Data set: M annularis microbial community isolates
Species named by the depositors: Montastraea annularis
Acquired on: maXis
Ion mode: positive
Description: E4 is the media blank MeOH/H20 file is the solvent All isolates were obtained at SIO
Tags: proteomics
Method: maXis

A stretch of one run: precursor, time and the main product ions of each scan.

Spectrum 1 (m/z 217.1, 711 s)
x:185.1 height:107 | x:186.1 height:107 | x:187.1 height:58 | x:200.9 height:64 | x:207.4 height:90 | x:215.2 height:29 | x:217.1 height:999

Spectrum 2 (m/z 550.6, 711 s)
x:160.0 height:135 | x:227.0 height:130 | x:231.9 height:216 | x:259.6 height:183 | x:266.0 height:173 | x:292.9 height:211 | x:294.1 height:211 | x:296.3 height:255 | x:298.3 height:226 | x:304.1 height:207 | x:305.2 height:178 | x:331.2 height:144 | x:349.0 height:154 | x:349.9 height:125 | x:376.9 height:149 | x:381.2 height:245 | x:413.3 height:216 | x:429.3 height:130 | x:436.8 height:144 | x:458.4 height:130 | x:479.3 height:110 | x:483.2 height:187 | x:485.1 height:187 | x:487.3 height:168 | x:488.3 height:139 | x:507.8 height:159 | x:519.8 height:192 | x:545.2 height:115 | x:547.9 height:130 | x:548.3 height:202 | x:548.4 height:178 | x:548.6 height:139 | x:548.7 height:106 | x:550.3 height:149 | x:550.4 height:207 | x:550.6 height:999

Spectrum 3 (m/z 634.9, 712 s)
x:107.0 height:187 | x:159.0 height:360 | x:161.0 height:161 | x:217.1 height:187 | x:224.9 height:200 | x:227.0 height:999 | x:256.9 height:178 | x:266.0 height:352 | x:283.3 height:187 | x:302.7 height:209 | x:327.3 height:195 | x:362.9 height:161 | x:362.9 height:504 | x:363.1 height:209 | x:363.9 height:195 | x:388.9 height:191 | x:400.4 height:169 | x:430.9 height:439 | x:432.8 height:174 | x:438.3 height:191 | x:449.0 height:161 | x:454.6 height:187 | x:456.8 height:165 | x:500.9 height:174 | x:522.7 height:187 | x:531.5 height:204 | x:575.5 height:178 | x:590.9 height:195 | x:631.1 height:169 | x:631.4 height:182 | x:631.5 height:217 | x:632.1 height:578 | x:632.2 height:174 | x:632.5 height:161 | x:633.1 height:413 | x:635.1 height:300

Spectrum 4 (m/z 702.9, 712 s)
x:216.6 height:261 | x:227.0 height:955 | x:229.0 height:239 | x:230.9 height:272 | x:247.5 height:294 | x:309.1 height:216 | x:360.9 height:239 | x:362.9 height:383 | x:363.9 height:239 | x:388.9 height:216 | x:401.9 height:244 | x:410.3 height:272 | x:413.0 height:250 | x:429.9 height:278 | x:430.9 height:999 | x:460.0 height:211 | x:464.9 height:233 | x:466.8 height:266 | x:495.9 height:266 | x:498.9 height:344 | x:508.9 height:255 | x:551.3 height:250 | x:566.9 height:333 | x:591.3 height:222 | x:607.9 height:233 | x:611.8 height:244 | x:634.8 height:283 | x:648.9 height:216 | x:652.4 height:300 | x:653.3 height:216 | x:669.0 height:283 | x:670.0 height:261 | x:699.0 height:250 | x:699.5 height:383 | x:700.5 height:283 | x:700.7 height:239

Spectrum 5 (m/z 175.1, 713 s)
x:100.6 height:593 | x:130.1 height:430 | x:132.1 height:395 | x:134.1 height:685 | x:135.1 height:662 | x:144.1 height:500 | x:146.1 height:453 | x:146.1 height:500 | x:159.1 height:964 | x:160.1 height:407 | x:173.1 height:569 | x:173.1 height:581 | x:175.1 height:999

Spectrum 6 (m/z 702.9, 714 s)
x:150.7 height:287 | x:159.0 height:282 | x:191.1 height:210 | x:216.5 height:190 | x:226.9 height:635 | x:281.8 height:307 | x:295.0 height:271 | x:308.9 height:236 | x:322.9 height:179 | x:342.9 height:251 | x:352.9 height:230 | x:354.6 height:205 | x:362.9 height:343 | x:371.2 height:215 | x:430.9 height:999 | x:448.3 height:169 | x:469.9 height:184 | x:475.8 height:190 | x:493.3 height:210 | x:498.9 height:246 | x:510.3 height:220 | x:510.8 height:195 | x:518.8 height:220 | x:524.8 height:169 | x:566.9 height:307 | x:592.4 height:277 | x:610.8 height:179 | x:616.4 height:179 | x:650.1 height:195 | x:661.8 height:200 | x:679.4 height:200 | x:698.8 height:205 | x:699.5 height:277 | x:702.6 height:195 | x:702.7 height:210 | x:702.7 height:184

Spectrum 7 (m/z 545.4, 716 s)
x:118.9 height:114 | x:135.0 height:284 | x:165.1 height:159 | x:243.9 height:250 | x:271.0 height:159 | x:305.0 height:153 | x:306.0 height:142 | x:329.5 height:210 | x:330.9 height:108 | x:336.2 height:250 | x:344.8 height:136 | x:362.9 height:148 | x:373.0 height:170 | x:381.2 height:233 | x:394.9 height:233 | x:419.2 height:204 | x:431.9 height:136 | x:476.2 height:187 | x:478.3 height:204 | x:481.4 height:108 | x:498.8 height:165 | x:499.9 height:136 | x:502.8 height:182 | x:538.0 height:170 | x:538.5 height:119 | x:541.9 height:250 | x:542.3 height:165 | x:542.3 height:267 | x:543.1 height:176 | x:543.4 height:409 | x:545.3 height:74 | x:545.4 height:999 | x:545.4 height:159 | x:545.5 height:301

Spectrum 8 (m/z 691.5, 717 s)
x:101.9 height:585 | x:157.7 height:504 | x:159.0 height:676 | x:173.2 height:454 | x:185.1 height:484 | x:195.3 height:545 | x:350.2 height:444 | x:352.8 height:404 | x:366.9 height:313 | x:385.4 height:525 | x:400.8 height:474 | x:412.8 height:444 | x:415.8 height:333 | x:421.2 height:333 | x:421.9 height:394 | x:422.9 height:616 | x:430.9 height:424 | x:440.8 height:383 | x:444.8 height:343 | x:453.2 height:353 | x:484.9 height:404 | x:485.9 height:434 | x:490.9 height:706 | x:509.0 height:353 | x:533.3 height:383 | x:603.8 height:323 | x:620.7 height:404 | x:625.8 height:464 | x:659.5 height:484 | x:669.9 height:484 | x:689.2 height:353 | x:689.4 height:313 | x:689.5 height:575 | x:689.5 height:777 | x:691.5 height:999 | x:691.5 height:424

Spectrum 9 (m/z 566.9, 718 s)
x:97.9 height:112 | x:109.3 height:60 | x:116.2 height:127 | x:147.6 height:98 | x:159.0 height:438 | x:159.0 height:132 | x:163.9 height:135 | x:184.9 height:89 | x:227.0 height:999 | x:266.0 height:124 | x:289.5 height:109 | x:294.9 height:202 | x:298.1 height:23 | x:320.9 height:66 | x:338.9 height:124 | x:361.1 height:20 | x:362.9 height:440 | x:363.4 height:92 | x:363.9 height:92 | x:364.9 height:107 | x:380.1 height:135 | x:389.8 height:52 | x:430.9 height:521 | x:431.0 height:98 | x:458.9 height:69 | x:460.8 height:95 | x:464.7 height:130 | x:506.9 height:109 | x:536.2 height:60 | x:563.4 height:104 | x:565.3 height:69

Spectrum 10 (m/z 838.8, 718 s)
x:129.1 height:442 | x:148.0 height:336 | x:157.3 height:393 | x:159.0 height:827 | x:178.4 height:491 | x:226.9 height:999 | x:230.9 height:434 | x:258.3 height:442 | x:266.0 height:549 | x:271.0 height:377 | x:273.8 height:336 | x:335.3 height:328 | x:385.2 height:369 | x:430.3 height:410 | x:476.3 height:328 | x:501.8 height:450 | x:513.9 height:344 | x:537.9 height:753 | x:554.9 height:410 | x:562.9 height:393 | x:566.9 height:360 | x:618.3 height:393 | x:624.7 height:426 | x:634.9 height:410 | x:661.5 height:360 | x:702.9 height:672 | x:731.7 height:377 | x:748.8 height:360 | x:761.7 height:352 | x:767.8 height:360 | x:769.6 height:352 | x:770.3 height:467 | x:771.4 height:434 | x:788.0 height:360 | x:798.7 height:360 | x:838.6 height:369

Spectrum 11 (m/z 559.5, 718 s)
x:153.1 height:407 | x:159.0 height:424 | x:161.9 height:345 | x:215.1 height:300 | x:217.1 height:354 | x:224.3 height:292 | x:227.0 height:389 | x:227.0 height:433 | x:238.9 height:362 | x:240.9 height:300 | x:266.0 height:354 | x:281.0 height:336 | x:289.0 height:310 | x:300.9 height:460 | x:303.1 height:327 | x:308.9 height:345 | x:312.9 height:371 | x:330.8 height:327 | x:352.8 height:300 | x:352.9 height:362 | x:354.7 height:442 | x:357.1 height:336 | x:376.9 height:389 | x:420.8 height:310 | x:420.9 height:398 | x:422.9 height:318 | x:425.2 height:354 | x:466.9 height:345 | x:466.9 height:327 | x:469.8 height:310 | x:493.1 height:300 | x:556.8 height:389 | x:559.3 height:318 | x:559.4 height:681 | x:559.5 height:424 | x:559.5 height:999

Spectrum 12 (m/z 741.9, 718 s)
x:130.0 height:417 | x:138.6 height:395 | x:159.0 height:417 | x:175.0 height:560 | x:198.0 height:494 | x:213.0 height:615 | x:266.0 height:615 | x:344.2 height:659 | x:354.6 height:516 | x:430.9 height:999 | x:438.3 height:527 | x:453.8 height:373 | x:464.7 height:450 | x:468.7 height:560 | x:469.9 height:549 | x:472.9 height:395 | x:474.9 height:428 | x:491.9 height:505 | x:561.5 height:384 | x:591.7 height:571 | x:600.7 height:384 | x:628.8 height:395 | x:649.8 height:450 | x:650.8 height:373 | x:668.3 height:428 | x:670.8 height:395 | x:671.3 height:483 | x:675.4 height:373 | x:675.5 height:538 | x:678.5 height:472 | x:697.1 height:483 | x:697.3 height:406 | x:738.5 height:406 | x:739.6 height:472 | x:741.5 height:483 | x:741.6 height:406

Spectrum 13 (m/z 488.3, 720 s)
x:121.0 height:241 | x:130.0 height:248 | x:137.9 height:314 | x:146.0 height:306 | x:154.3 height:314 | x:192.4 height:292 | x:207.1 height:284 | x:215.0 height:387 | x:216.9 height:241 | x:218.9 height:270 | x:222.9 height:241 | x:227.0 height:583 | x:242.9 height:241 | x:245.1 height:343 | x:266.9 height:350 | x:271.0 height:241 | x:278.1 height:365 | x:282.9 height:350 | x:283.1 height:445 | x:316.0 height:284 | x:330.9 height:233 | x:337.1 height:314 | x:350.0 height:379 | x:352.8 height:255 | x:352.9 height:357 | x:354.9 height:314 | x:386.8 height:248 | x:389.2 height:314 | x:418.9 height:277 | x:444.9 height:233 | x:445.5 height:270 | x:485.4 height:233 | x:486.3 height:539 | x:488.3 height:306 | x:488.3 height:999 | x:488.4 height:321

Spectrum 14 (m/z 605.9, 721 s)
x:159.0 height:368 | x:225.0 height:192 | x:227.0 height:202 | x:234.0 height:141 | x:266.0 height:379 | x:267.0 height:267 | x:269.0 height:247 | x:283.3 height:222 | x:287.0 height:182 | x:300.1 height:252 | x:302.9 height:192 | x:322.9 height:197 | x:329.0 height:151 | x:329.2 height:187 | x:330.9 height:187 | x:336.0 height:197 | x:344.8 height:161 | x:349.2 height:182 | x:364.9 height:237 | x:402.0 height:182 | x:403.9 height:146 | x:430.9 height:222 | x:436.8 height:161 | x:439.1 height:232 | x:440.1 height:202 | x:446.3 height:252 | x:448.8 height:151 | x:469.1 height:192 | x:475.1 height:187 | x:475.3 height:166 | x:488.9 height:187 | x:493.8 height:172 | x:519.4 height:161 | x:570.3 height:217 | x:576.4 height:262 | x:603.4 height:999

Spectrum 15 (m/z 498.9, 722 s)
x:144.9 height:108 | x:157.3 height:105 | x:159.0 height:105 | x:203.1 height:202 | x:226.9 height:155 | x:227.0 height:999 | x:227.4 height:91 | x:227.4 height:56 | x:228.0 height:91 | x:284.1 height:59 | x:294.9 height:67 | x:298.9 height:79 | x:302.2 height:70 | x:322.9 height:138 | x:353.0 height:111 | x:356.1 height:88 | x:362.9 height:220 | x:363.9 height:111 | x:390.8 height:111 | x:391.9 height:97 | x:403.3 height:132 | x:427.9 height:79 | x:430.9 height:155 | x:431.9 height:76 | x:437.9 height:120 | x:454.8 height:91 | x:454.9 height:79 | x:456.1 height:56 | x:456.2 height:97 | x:472.8 height:67 | x:495.2 height:79 | x:496.3 height:135 | x:496.3 height:123 | x:496.6 height:123 | x:496.8 height:202 | x:497.4 height:82

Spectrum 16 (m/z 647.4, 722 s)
x:216.9 height:626 | x:227.0 height:716 | x:249.2 height:641 | x:261.2 height:567 | x:266.0 height:552 | x:294.9 height:835 | x:305.0 height:805 | x:311.9 height:641 | x:312.9 height:567 | x:329.2 height:581 | x:330.9 height:522 | x:352.9 height:492 | x:371.9 height:567 | x:376.9 height:701 | x:378.9 height:507 | x:379.9 height:671 | x:420.8 height:611 | x:430.2 height:686 | x:444.9 height:522 | x:446.9 height:492 | x:447.9 height:537 | x:468.9 height:507 | x:480.8 height:686 | x:488.9 height:567 | x:512.9 height:507 | x:534.8 height:522 | x:536.8 height:671 | x:564.5 height:552 | x:574.8 height:686 | x:603.5 height:567 | x:606.9 height:492 | x:612.9 height:641 | x:644.4 height:641 | x:645.4 height:745 | x:645.5 height:805 | x:647.4 height:999

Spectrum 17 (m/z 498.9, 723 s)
x:136.0 height:73 | x:159.0 height:138 | x:188.9 height:86 | x:198.0 height:71 | x:227.0 height:999 | x:228.0 height:67 | x:229.0 height:100 | x:251.1 height:73 | x:266.0 height:60 | x:295.0 height:70 | x:318.8 height:75 | x:318.9 height:54 | x:320.9 height:73 | x:362.9 height:117 | x:372.2 height:60 | x:383.9 height:57 | x:385.1 height:57 | x:387.9 height:54 | x:390.9 height:55 | x:413.3 height:68 | x:429.3 height:55 | x:430.1 height:62 | x:430.9 height:108 | x:457.1 height:119 | x:467.3 height:75 | x:495.4 height:87 | x:495.6 height:71 | x:495.8 height:71 | x:496.3 height:290 | x:496.8 height:73 | x:496.8 height:62 | x:496.8 height:84 | x:497.1 height:82 | x:497.3 height:63 | x:497.4 height:62 | x:498.8 height:114

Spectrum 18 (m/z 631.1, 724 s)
x:155.3 height:218 | x:159.0 height:315 | x:226.9 height:999 | x:260.2 height:200 | x:274.0 height:236 | x:298.9 height:194 | x:310.1 height:254 | x:351.3 height:272 | x:357.1 height:206 | x:358.2 height:224 | x:362.9 height:618 | x:384.8 height:218 | x:395.9 height:272 | x:399.6 height:272 | x:425.9 height:200 | x:430.9 height:194 | x:462.2 height:188 | x:476.9 height:230 | x:477.2 height:188 | x:478.7 height:248 | x:485.4 height:242 | x:495.0 height:224 | x:497.9 height:200 | x:498.9 height:394 | x:508.8 height:272 | x:514.9 height:182 | x:554.4 height:254 | x:561.4 height:182 | x:566.9 height:236 | x:597.9 height:194 | x:598.4 height:212 | x:612.5 height:200 | x:628.4 height:285 | x:629.5 height:303 | x:631.1 height:623 | x:631.4 height:593

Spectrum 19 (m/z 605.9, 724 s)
x:137.1 height:536 | x:147.1 height:451 | x:147.9 height:414 | x:159.0 height:427 | x:176.0 height:646 | x:198.0 height:573 | x:199.0 height:646 | x:201.0 height:427 | x:216.9 height:475 | x:227.0 height:451 | x:239.0 height:439 | x:265.7 height:451 | x:266.0 height:488 | x:269.0 height:451 | x:308.0 height:560 | x:331.0 height:512 | x:333.9 height:488 | x:377.9 height:451 | x:391.9 height:743 | x:401.9 height:427 | x:403.0 height:427 | x:413.5 height:683 | x:415.0 height:439 | x:430.9 height:658 | x:439.9 height:427 | x:441.2 height:670 | x:460.8 height:585 | x:469.9 height:451 | x:488.9 height:658 | x:537.1 height:463 | x:538.9 height:451 | x:572.4 height:427 | x:574.8 height:560 | x:588.8 height:585 | x:602.5 height:475 | x:603.4 height:999

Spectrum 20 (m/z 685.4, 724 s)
x:130.0 height:377 | x:148.0 height:360 | x:159.0 height:475 | x:181.9 height:279 | x:209.2 height:434 | x:281.9 height:295 | x:311.2 height:467 | x:338.2 height:319 | x:350.9 height:352 | x:437.9 height:319 | x:440.8 height:385 | x:440.8 height:295 | x:443.2 height:336 | x:444.5 height:352 | x:483.3 height:279 | x:486.9 height:336 | x:486.9 height:467 | x:499.9 height:319 | x:504.9 height:295 | x:515.3 height:295 | x:551.0 height:393 | x:553.4 height:319 | x:584.3 height:311 | x:609.9 height:344 | x:619.5 height:287 | x:620.2 height:475 | x:631.4 height:303 | x:652.4 height:319 | x:652.8 height:295 | x:661.0 height:344 | x:681.4 height:377 | x:681.5 height:352 | x:682.1 height:319 | x:683.5 height:311 | x:685.4 height:999 | x:685.7 height:410

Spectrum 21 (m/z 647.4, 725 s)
x:96.9 height:550 | x:108.0 height:284 | x:123.6 height:385 | x:222.0 height:293 | x:227.0 height:999 | x:242.9 height:495 | x:243.9 height:293 | x:266.9 height:321 | x:267.0 height:440 | x:301.1 height:486 | x:327.2 height:302 | x:330.9 height:495 | x:331.9 height:293 | x:334.2 height:358 | x:336.9 height:477 | x:362.9 height:312 | x:375.9 height:293 | x:390.9 height:358 | x:423.9 height:440 | x:430.8 height:302 | x:446.9 height:312 | x:447.9 height:284 | x:448.0 height:358 | x:466.9 height:412 | x:509.2 height:385 | x:514.8 height:403 | x:532.8 height:358 | x:548.8 height:321 | x:592.8 height:412 | x:612.9 height:358 | x:613.4 height:385 | x:644.4 height:422 | x:645.4 height:403 | x:645.5 height:834 | x:647.4 height:926 | x:647.5 height:440

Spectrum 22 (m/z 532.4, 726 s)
x:123.0 height:544 | x:135.0 height:379 | x:159.0 height:531 | x:181.5 height:329 | x:191.1 height:544 | x:226.9 height:999 | x:240.9 height:455 | x:241.9 height:341 | x:312.9 height:417 | x:327.1 height:392 | x:331.2 height:354 | x:331.9 height:316 | x:332.2 height:379 | x:338.2 height:518 | x:358.1 height:595 | x:367.2 height:620 | x:381.3 height:354 | x:395.1 height:569 | x:395.1 height:531 | x:417.9 height:316 | x:419.8 height:430 | x:421.9 height:658 | x:453.8 height:455 | x:455.7 height:341 | x:465.3 height:493 | x:468.2 height:443 | x:471.8 height:316 | x:482.3 height:620 | x:483.9 height:341 | x:485.9 height:367 | x:521.9 height:468 | x:529.4 height:746 | x:529.5 height:481 | x:530.4 height:556 | x:530.4 height:607 | x:532.4 height:556

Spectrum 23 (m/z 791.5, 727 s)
x:135.1 height:567 | x:226.9 height:342 | x:240.0 height:432 | x:245.2 height:432 | x:260.9 height:342 | x:275.0 height:432 | x:283.0 height:432 | x:301.2 height:684 | x:320.9 height:396 | x:352.8 height:369 | x:395.4 height:378 | x:446.8 height:387 | x:447.9 height:333 | x:473.8 height:396 | x:501.8 height:468 | x:532.2 height:450 | x:545.4 height:333 | x:615.5 height:999 | x:616.5 height:594 | x:618.8 height:450 | x:620.7 height:405 | x:677.8 height:342 | x:678.0 height:369 | x:689.7 height:369 | x:699.8 height:351 | x:701.8 height:342 | x:726.8 height:369 | x:728.7 height:414 | x:728.8 height:378 | x:735.5 height:351 | x:740.8 height:459 | x:749.8 height:396 | x:777.1 height:351 | x:787.5 height:396 | x:788.5 height:387 | x:791.5 height:558

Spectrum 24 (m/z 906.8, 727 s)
x:138.5 height:373 | x:227.0 height:999 | x:251.2 height:394 | x:293.1 height:444 | x:305.0 height:414 | x:329.2 height:424 | x:340.1 height:383 | x:378.8 height:474 | x:410.8 height:424 | x:430.9 height:535 | x:436.2 height:404 | x:441.3 height:444 | x:467.8 height:383 | x:472.9 height:444 | x:583.9 height:434 | x:595.1 height:373 | x:612.9 height:414 | x:613.7 height:414 | x:688.8 height:373 | x:702.9 height:767 | x:705.3 height:383 | x:748.7 height:434 | x:764.3 height:404 | x:772.9 height:424 | x:777.4 height:373 | x:787.3 height:394 | x:794.8 height:383 | x:811.7 height:444 | x:821.7 height:424 | x:838.1 height:484 | x:842.9 height:454 | x:850.7 height:494 | x:858.7 height:474 | x:858.9 height:383 | x:865.1 height:383 | x:906.6 height:404

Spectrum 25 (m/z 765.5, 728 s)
x:160.0 height:295 | x:191.1 height:359 | x:218.9 height:295 | x:222.2 height:338 | x:227.0 height:453 | x:230.1 height:338 | x:287.1 height:273 | x:305.0 height:367 | x:362.9 height:323 | x:363.0 height:266 | x:372.9 height:309 | x:402.8 height:273 | x:422.9 height:273 | x:430.9 height:316 | x:436.3 height:302 | x:447.9 height:266 | x:464.8 height:453 | x:488.9 height:295 | x:491.0 height:288 | x:498.9 height:431 | x:499.9 height:266 | x:534.9 height:302 | x:591.5 height:518 | x:600.8 height:331 | x:664.8 height:273 | x:670.3 height:280 | x:684.3 height:323 | x:690.3 height:331 | x:703.3 height:288 | x:708.2 height:302 | x:715.7 height:374 | x:763.6 height:302 | x:765.2 height:309 | x:765.3 height:388 | x:765.4 height:309 | x:765.5 height:999

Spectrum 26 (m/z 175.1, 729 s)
x:108.0 height:63 | x:133.1 height:218 | x:135.1 height:189 | x:145.1 height:150 | x:159.1 height:165 | x:159.1 height:242 | x:160.1 height:228 | x:162.4 height:44 | x:172.1 height:204 | x:173.1 height:242 | x:173.1 height:218 | x:175.1 height:999

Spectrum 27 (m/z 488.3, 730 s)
x:128.9 height:547 | x:159.0 height:666 | x:162.9 height:392 | x:175.1 height:559 | x:177.2 height:404 | x:216.9 height:547 | x:222.9 height:452 | x:227.0 height:975 | x:240.9 height:571 | x:262.9 height:464 | x:287.0 height:500 | x:294.9 height:999 | x:308.9 height:440 | x:350.8 height:333 | x:352.0 height:511 | x:352.9 height:666 | x:359.9 height:476 | x:362.9 height:523 | x:365.3 height:404 | x:376.9 height:666 | x:398.9 height:404 | x:417.9 height:357 | x:419.3 height:345 | x:420.9 height:380 | x:422.1 height:488 | x:422.9 height:333 | x:444.9 height:416 | x:445.5 height:440 | x:461.2 height:559 | x:472.8 height:606 | x:485.3 height:357 | x:485.3 height:428 | x:485.4 height:797 | x:486.4 height:868 | x:486.5 height:452 | x:488.3 height:392

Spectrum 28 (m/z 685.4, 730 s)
x:192.1 height:46 | x:221.1 height:43 | x:227.0 height:108 | x:228.0 height:40 | x:266.0 height:43 | x:275.9 height:39 | x:292.2 height:50 | x:309.1 height:36 | x:311.3 height:51 | x:343.2 height:50 | x:347.3 height:36 | x:356.1 height:35 | x:360.4 height:37 | x:365.0 height:37 | x:372.2 height:43 | x:378.3 height:37 | x:410.9 height:46 | x:429.1 height:72 | x:447.9 height:39 | x:462.8 height:46 | x:465.2 height:36 | x:486.9 height:44 | x:514.4 height:43 | x:515.8 height:38 | x:532.3 height:62 | x:573.9 height:40 | x:575.1 height:43 | x:580.8 height:46 | x:602.7 height:38 | x:639.6 height:42 | x:640.8 height:45 | x:663.8 height:39 | x:683.4 height:84 | x:685.3 height:38 | x:685.4 height:999 | x:685.6 height:39

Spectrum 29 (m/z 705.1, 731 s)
x:127.0 height:179 | x:159.0 height:552 | x:206.6 height:175 | x:226.9 height:723 | x:323.2 height:171 | x:329.9 height:152 | x:357.6 height:171 | x:362.9 height:187 | x:362.9 height:299 | x:388.9 height:183 | x:390.9 height:190 | x:393.7 height:245 | x:417.9 height:152 | x:430.9 height:886 | x:431.9 height:198 | x:452.8 height:175 | x:461.3 height:175 | x:501.0 height:194 | x:546.3 height:163 | x:558.0 height:163 | x:564.8 height:194 | x:566.9 height:249 | x:566.9 height:346 | x:616.8 height:183 | x:620.7 height:202 | x:639.4 height:155 | x:663.3 height:159 | x:663.5 height:260 | x:673.2 height:179 | x:680.0 height:171 | x:687.5 height:155 | x:692.8 height:155 | x:702.4 height:187 | x:703.0 height:214 | x:705.1 height:999 | x:705.5 height:210

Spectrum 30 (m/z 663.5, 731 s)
x:130.0 height:417 | x:159.0 height:618 | x:189.0 height:280 | x:198.0 height:266 | x:216.9 height:338 | x:222.9 height:388 | x:224.2 height:359 | x:226.9 height:280 | x:228.0 height:266 | x:256.9 height:316 | x:266.0 height:309 | x:283.3 height:338 | x:352.9 height:266 | x:358.2 height:288 | x:362.9 height:532 | x:373.0 height:288 | x:383.1 height:367 | x:385.1 height:273 | x:423.2 height:374 | x:439.2 height:496 | x:495.3 height:683 | x:495.3 height:266 | x:505.8 height:273 | x:532.5 height:302 | x:532.9 height:266 | x:538.4 height:295 | x:547.8 height:316 | x:569.8 height:381 | x:592.5 height:331 | x:594.9 height:302 | x:617.9 height:302 | x:659.6 height:352 | x:661.4 height:568 | x:661.5 height:503 | x:663.5 height:999 | x:663.5 height:295

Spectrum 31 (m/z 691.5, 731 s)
x:159.0 height:194 | x:185.0 height:194 | x:215.2 height:240 | x:227.0 height:454 | x:229.0 height:173 | x:243.9 height:214 | x:244.9 height:184 | x:281.2 height:214 | x:329.2 height:255 | x:362.9 height:194 | x:364.8 height:214 | x:385.1 height:189 | x:418.9 height:229 | x:420.9 height:178 | x:422.9 height:184 | x:430.9 height:306 | x:460.6 height:204 | x:503.4 height:204 | x:554.9 height:194 | x:563.8 height:229 | x:586.8 height:194 | x:621.4 height:372 | x:621.4 height:189 | x:631.2 height:235 | x:640.9 height:270 | x:641.9 height:194 | x:644.8 height:240 | x:687.5 height:214 | x:687.6 height:184 | x:688.4 height:194 | x:688.5 height:229 | x:689.3 height:219 | x:689.5 height:290 | x:691.1 height:204 | x:691.2 height:209 | x:691.5 height:999

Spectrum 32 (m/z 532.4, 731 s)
x:120.1 height:231 | x:125.6 height:389 | x:140.1 height:351 | x:159.0 height:333 | x:218.9 height:324 | x:227.0 height:527 | x:228.0 height:278 | x:240.9 height:370 | x:320.1 height:250 | x:330.9 height:416 | x:342.8 height:259 | x:347.9 height:278 | x:362.9 height:379 | x:363.9 height:398 | x:378.9 height:370 | x:382.2 height:407 | x:395.9 height:314 | x:398.3 height:231 | x:407.8 height:250 | x:437.4 height:278 | x:457.3 height:435 | x:465.2 height:333 | x:466.2 height:240 | x:483.9 height:453 | x:487.9 height:444 | x:489.8 height:472 | x:489.8 height:342 | x:493.3 height:333 | x:494.5 height:389 | x:506.7 height:444 | x:529.4 height:389 | x:529.4 height:879 | x:529.8 height:398 | x:530.4 height:768 | x:530.5 height:389 | x:532.4 height:999

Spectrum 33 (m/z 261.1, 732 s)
x:135.5 height:335 | x:177.4 height:302 | x:195.0 height:112 | x:259.1 height:237 | x:259.2 height:256 | x:259.3 height:177 | x:261.0 height:342 | x:261.1 height:999 | x:261.4 height:131

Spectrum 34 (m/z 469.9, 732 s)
x:130.0 height:672 | x:182.0 height:336 | x:183.1 height:318 | x:198.0 height:663 | x:199.0 height:236 | x:227.0 height:554 | x:266.0 height:999 | x:266.0 height:400 | x:267.1 height:427 | x:275.1 height:200 | x:286.0 height:363 | x:336.3 height:381 | x:401.9 height:336 | x:412.8 height:263 | x:465.6 height:200 | x:466.3 height:481 | x:467.3 height:354 | x:467.8 height:182 | x:468.2 height:363 | x:468.3 height:608 | x:469.7 height:309 | x:470.3 height:245

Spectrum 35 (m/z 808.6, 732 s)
x:100.1 height:97 | x:120.7 height:135 | x:124.4 height:133 | x:146.1 height:999 | x:147.1 height:277 | x:159.0 height:85 | x:186.6 height:106 | x:227.0 height:144 | x:261.0 height:114 | x:266.0 height:83 | x:359.2 height:85 | x:362.8 height:85 | x:393.3 height:87 | x:427.8 height:93 | x:519.3 height:93 | x:532.4 height:91 | x:534.0 height:87 | x:537.9 height:127 | x:540.8 height:87 | x:554.9 height:89 | x:567.8 height:85 | x:608.9 height:106 | x:609.3 height:87 | x:665.3 height:93 | x:674.1 height:87 | x:685.5 height:110 | x:713.7 height:91 | x:718.7 height:91 | x:721.7 height:106 | x:729.7 height:125 | x:737.3 height:85 | x:739.6 height:95 | x:762.3 height:106 | x:805.9 height:97 | x:808.6 height:108 | x:808.6 height:129

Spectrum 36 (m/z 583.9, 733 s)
x:189.0 height:282 | x:223.9 height:367 | x:227.0 height:999 | x:240.9 height:384 | x:243.9 height:324 | x:253.2 height:495 | x:262.9 height:435 | x:266.0 height:401 | x:274.0 height:435 | x:311.1 height:350 | x:311.9 height:341 | x:313.9 height:333 | x:315.1 height:333 | x:315.9 height:282 | x:329.1 height:290 | x:330.9 height:290 | x:349.2 height:376 | x:358.2 height:410 | x:387.2 height:282 | x:391.9 height:273 | x:444.9 height:299 | x:447.9 height:273 | x:448.0 height:359 | x:454.8 height:307 | x:514.9 height:316 | x:518.3 height:341 | x:535.4 height:350 | x:535.9 height:324 | x:548.9 height:512 | x:554.4 height:350 | x:581.4 height:931 | x:581.6 height:615 | x:581.9 height:487 | x:582.4 height:316 | x:583.9 height:487 | x:584.2 height:316

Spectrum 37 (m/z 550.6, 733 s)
x:142.9 height:314 | x:171.1 height:400 | x:176.0 height:414 | x:184.9 height:314 | x:197.1 height:285 | x:216.9 height:271 | x:220.9 height:285 | x:222.9 height:271 | x:227.0 height:364 | x:244.9 height:221 | x:266.0 height:314 | x:281.9 height:285 | x:283.0 height:235 | x:298.3 height:207 | x:300.9 height:235 | x:318.1 height:207 | x:349.2 height:321 | x:363.2 height:250 | x:367.2 height:235 | x:412.9 height:228 | x:415.8 height:228 | x:416.8 height:221 | x:425.2 height:221 | x:427.1 height:307 | x:439.3 height:250 | x:439.8 height:257 | x:465.3 height:243 | x:467.8 height:293 | x:516.8 height:378 | x:535.5 height:228 | x:547.4 height:278 | x:548.6 height:371 | x:550.2 height:243 | x:550.3 height:214 | x:550.6 height:999 | x:550.7 height:264

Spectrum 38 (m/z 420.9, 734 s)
x:108.0 height:298 | x:115.4 height:421 | x:147.1 height:280 | x:155.1 height:298 | x:173.5 height:254 | x:216.0 height:386 | x:216.9 height:999 | x:218.9 height:333 | x:222.9 height:526 | x:227.0 height:552 | x:228.4 height:131 | x:234.0 height:44 | x:238.9 height:333 | x:240.9 height:272 | x:241.9 height:359 | x:256.0 height:245 | x:283.0 height:350 | x:285.0 height:359 | x:285.1 height:140 | x:308.9 height:254 | x:310.5 height:298 | x:311.5 height:123 | x:321.1 height:289 | x:352.9 height:298 | x:365.2 height:342 | x:370.6 height:263 | x:376.9 height:280 | x:390.2 height:324 | x:418.2 height:430 | x:418.3 height:280 | x:419.3 height:403 | x:421.2 height:202 | x:421.2 height:491 | x:421.3 height:324

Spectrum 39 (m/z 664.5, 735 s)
x:159.0 height:395 | x:205.0 height:330 | x:227.0 height:636 | x:265.9 height:322 | x:272.9 height:339 | x:273.1 height:346 | x:280.3 height:395 | x:312.9 height:363 | x:327.1 height:371 | x:362.9 height:548 | x:396.2 height:330 | x:415.9 height:298 | x:422.9 height:298 | x:430.9 height:379 | x:439.3 height:339 | x:459.9 height:556 | x:461.9 height:306 | x:463.9 height:306 | x:463.9 height:322 | x:464.9 height:379 | x:495.3 height:814 | x:496.3 height:733 | x:496.3 height:419 | x:509.3 height:371 | x:529.4 height:314 | x:551.3 height:854 | x:585.3 height:419 | x:590.8 height:387 | x:607.4 height:322 | x:608.4 height:508 | x:609.8 height:298 | x:621.3 height:419 | x:661.4 height:999 | x:661.5 height:371 | x:662.5 height:330 | x:664.5 height:508

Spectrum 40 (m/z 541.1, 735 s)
x:130.0 height:136 | x:143.1 height:177 | x:168.0 height:77 | x:184.9 height:195 | x:201.0 height:170 | x:201.2 height:140 | x:227.0 height:162 | x:240.9 height:184 | x:266.0 height:391 | x:267.0 height:188 | x:275.6 height:114 | x:287.0 height:133 | x:299.0 height:210 | x:300.9 height:107 | x:333.9 height:229 | x:344.8 height:92 | x:384.8 height:122 | x:391.9 height:111 | x:406.9 height:140 | x:459.3 height:100 | x:468.8 height:125 | x:475.0 height:133 | x:476.2 height:111 | x:476.9 height:136 | x:482.9 height:100 | x:485.2 height:155 | x:498.8 height:129 | x:507.1 height:140 | x:515.9 height:81 | x:523.8 height:155 | x:538.4 height:162 | x:540.9 height:173 | x:541.1 height:999 | x:541.2 height:192 | x:541.3 height:188 | x:541.4 height:144
